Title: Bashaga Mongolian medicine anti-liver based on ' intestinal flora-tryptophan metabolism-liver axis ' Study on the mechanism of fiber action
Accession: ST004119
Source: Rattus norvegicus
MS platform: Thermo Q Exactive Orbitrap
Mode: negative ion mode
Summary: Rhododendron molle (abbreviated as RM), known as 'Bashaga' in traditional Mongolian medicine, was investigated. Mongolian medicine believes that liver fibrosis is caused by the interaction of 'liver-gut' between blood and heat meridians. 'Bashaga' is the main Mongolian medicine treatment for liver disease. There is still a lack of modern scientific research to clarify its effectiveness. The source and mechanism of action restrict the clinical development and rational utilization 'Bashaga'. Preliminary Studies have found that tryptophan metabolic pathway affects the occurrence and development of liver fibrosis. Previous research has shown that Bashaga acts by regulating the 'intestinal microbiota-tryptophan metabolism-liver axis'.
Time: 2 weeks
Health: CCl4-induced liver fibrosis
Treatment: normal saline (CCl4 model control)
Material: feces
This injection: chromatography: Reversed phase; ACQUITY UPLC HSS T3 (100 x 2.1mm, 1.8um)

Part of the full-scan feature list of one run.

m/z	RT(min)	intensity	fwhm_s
535.328	3.96	3.5e5	15
583.218	3.96	3.1e5	11
385.093	3.96	2.1e5	11
285.113	3.96	2.0e5	9
399.148	3.96	1.5e5	11
466.266	3.96	1.2e5	11
467.232	3.96	9.3e4	9
309.171	3.96	8.3e4	17
481.280	3.96	7.0e4	13
411.185	3.96	4.7e4	21
134.035	3.96	4.4e4	87
136.050	3.96	3.8e4	17
416.183	3.96	3.7e4	32
367.177	3.96	3.0e4	21
435.275	4.00	1.4e5	28
641.224	4.00	1.1e5	9
293.140	4.00	1.0e5	11
273.077	4.00	9.6e4	9
429.194	4.00	9.4e4	9
420.247	4.00	6.1e4	9
455.292	4.00	5.1e4	9
567.299	4.03	4.1e5	11
401.088	4.03	3.3e5	6
403.140	4.03	3.2e5	9
361.286	4.03	3.0e5	6
569.239	4.03	3.0e5	13
537.177	4.03	2.9e5	6
475.268	4.03	2.6e5	9
225.113	4.03	2.5e5	9
464.219	4.03	2.2e5	9
316.117	4.03	2.1e5	15
491.302	4.03	1.9e5	34
359.114	4.03	1.9e5	9
191.854	4.03	1.7e5	26
461.291	4.03	1.7e5	15
355.249	4.03	1.5e5	19
212.884	4.03	1.4e5	15
193.099	4.03	1.4e5	8
486.225	4.03	1.1e5	7
467.211	4.03	1.0e5	19
501.286	4.03	9.1e4	11
414.232	4.03	8.8e4	15
399.238	4.03	8.4e4	24
595.181	4.03	8.3e4	11
349.168	4.03	6.5e4	11
181.123	4.03	6.0e4	9
138.019	4.03	5.8e4	9
494.321	4.03	5.7e4	17
569.369	4.03	5.4e4	19
423.239	4.03	5.3e4	10
551.193	4.03	5.1e4	6
278.607	4.03	4.2e4	9
447.275	4.03	3.9e4	36
259.182	4.03	3.6e4	17
240.075	4.03	3.2e4	19
367.249	4.07	2.0e5	6
503.338	4.07	1.7e5	8
507.205	4.07	1.7e5	6
277.108	4.07	7.6e4	12
333.137	4.07	5.7e4	10
347.186	4.14	1.3e5	15
307.145	4.14	1.2e5	6
125.034	4.14	5.2e4	13
137.034	4.14	4.7e4	13
430.198	4.14	3.7e4	12
401.928	4.17	3.6e5	6
403.925	4.17	3.2e5	8
177.055	4.17	2.4e5	6
343.119	4.17	2.3e5	10
293.107	4.17	2.3e5	10
134.894	4.17	1.2e5	15
570.318	4.17	6.6e4	11
237.113	4.17	4.2e4	8
114.933	4.17	3.5e4	8
315.124	4.20	3.4e5	8
581.279	4.20	3.1e5	8
553.211	4.20	2.9e5	8
357.062	4.20	2.9e5	8
517.317	4.20	2.4e5	11
337.156	4.20	1.9e5	7
299.056	4.20	1.8e5	7
183.138	4.20	1.7e5	8
473.291	4.20	1.4e5	34
613.218	4.20	1.2e5	7
519.334	4.20	1.2e5	19
567.263	4.20	9.0e4	8
549.344	4.20	7.7e4	11
331.213	4.20	7.3e4	11
445.114	4.20	7.1e4	8
545.278	4.20	6.9e4	13
522.315	4.20	1.8e4	24
357.134	4.24	3.7e5	9
327.124	4.24	2.8e5	9
265.144	4.24	2.6e5	9
323.186	4.24	2.0e5	13
390.119	4.24	2.0e5	7
293.139	4.24	1.4e5	9
359.208	4.24	6.6e4	17
427.318	4.24	6.5e4	9
115.039	4.24	5.3e4	9
163.039	4.24	3.0e4	11
491.120	4.28	1.4e5	9
627.244	4.28	5.7e4	9
565.247	4.31	3.8e5	6
503.301	4.31	3.4e5	9
373.169	4.31	2.5e5	15
611.213	4.31	1.6e5	11
501.322	4.31	1.4e5	13
403.270	4.31	1.0e5	11
553.319	4.31	1.0e5	11
372.248	4.31	5.5e4	13
207.066	4.31	5.2e4	6
487.237	4.31	5.0e4	11
617.298	4.31	4.9e4	9
147.938	4.31	4.6e4	17
239.129	4.31	4.2e4	11
473.275	4.31	3.9e4	19
537.253	4.31	3.8e4	18
505.354	4.31	3.7e4	15
417.265	4.31	3.7e4	50
413.219	4.31	3.6e4	15
513.289	4.31	3.5e4	19
433.223	4.31	3.4e4	15
483.206	4.31	2.9e4	13
449.221	4.31	2.6e4	11
171.066	4.31	2.4e4	39
287.223	4.35	3.9e5	7
102.947	4.35	3.8e5	39
279.614	4.35	3.4e5	15
941.510	4.35	3.3e5	6
627.208	4.35	1.5e5	7
581.203	4.35	1.4e5	15
459.093	4.35	1.3e5	9
459.275	4.35	1.1e5	9
675.306	4.35	1.0e5	9
407.211	4.35	9.7e4	15
360.715	4.35	7.3e4	11
321.171	4.35	7.2e4	11
335.223	4.35	6.7e4	9
511.273	4.35	6.3e4	11
509.348	4.35	5.9e4	15
547.295	4.35	5.9e4	9
257.176	4.35	5.6e4	11
474.294	4.35	5.5e4	13
419.280	4.35	5.3e4	18
497.349	4.35	5.1e4	15
501.304	4.35	4.9e4	9
793.303	4.35	4.8e4	9
505.281	4.35	4.7e4	11
197.816	4.35	3.9e4	15
197.798	4.35	3.6e4	17
685.254	4.35	3.3e4	11
557.314	4.35	2.7e4	22
329.069	4.38	4.6e5	9
503.338	4.38	3.6e5	11
671.275	4.38	2.3e5	9
198.808	4.38	2.0e5	19
211.133	4.38	1.9e5	7
149.993	4.38	1.6e5	11
176.836	4.38	1.4e5	11
359.280	4.38	1.3e5	22
178.833	4.38	1.2e5	13
394.245	4.38	6.1e4	11
203.798	4.38	6.0e4	19
342.200	4.38	4.7e4	15
105.959	4.38	4.7e4	18
180.830	4.38	4.5e4	7
441.195	4.38	3.1e4	28
345.171	4.42	1.9e4	20
409.172	4.46	2.1e5	13
526.321	4.46	2.0e5	15
299.186	4.46	1.2e5	18
379.213	4.46	9.2e4	22
535.273	4.46	7.1e4	15
393.265	4.46	3.4e4	9
333.207	4.46	3.2e4	13
287.092	4.49	7.1e4	11
369.138	4.49	6.4e4	11
791.291	4.49	4.7e4	9
129.018	4.49	3.1e4	89
192.928	4.49	2.8e4	22
485.291	4.53	2.9e5	9
361.202	4.53	7.9e4	11
515.302	4.53	5.4e4	22
403.179	4.53	4.3e4	22
495.296	4.53	2.9e4	22
569.278	4.53	1.8e4	24
521.348	4.57	3.5e5	11
293.140	4.57	2.3e5	9
911.500	4.57	1.5e5	9
178.833	4.57	1.4e5	9
517.317	4.57	1.3e5	9
271.155	4.57	9.5e4	9
475.269	4.57	8.9e4	13
855.474	4.57	8.5e4	9
528.317	4.57	7.6e4	11
316.739	4.57	7.6e4	13
301.166	4.57	7.5e4	13
280.622	4.57	7.3e4	11
523.273	4.57	6.5e4	11
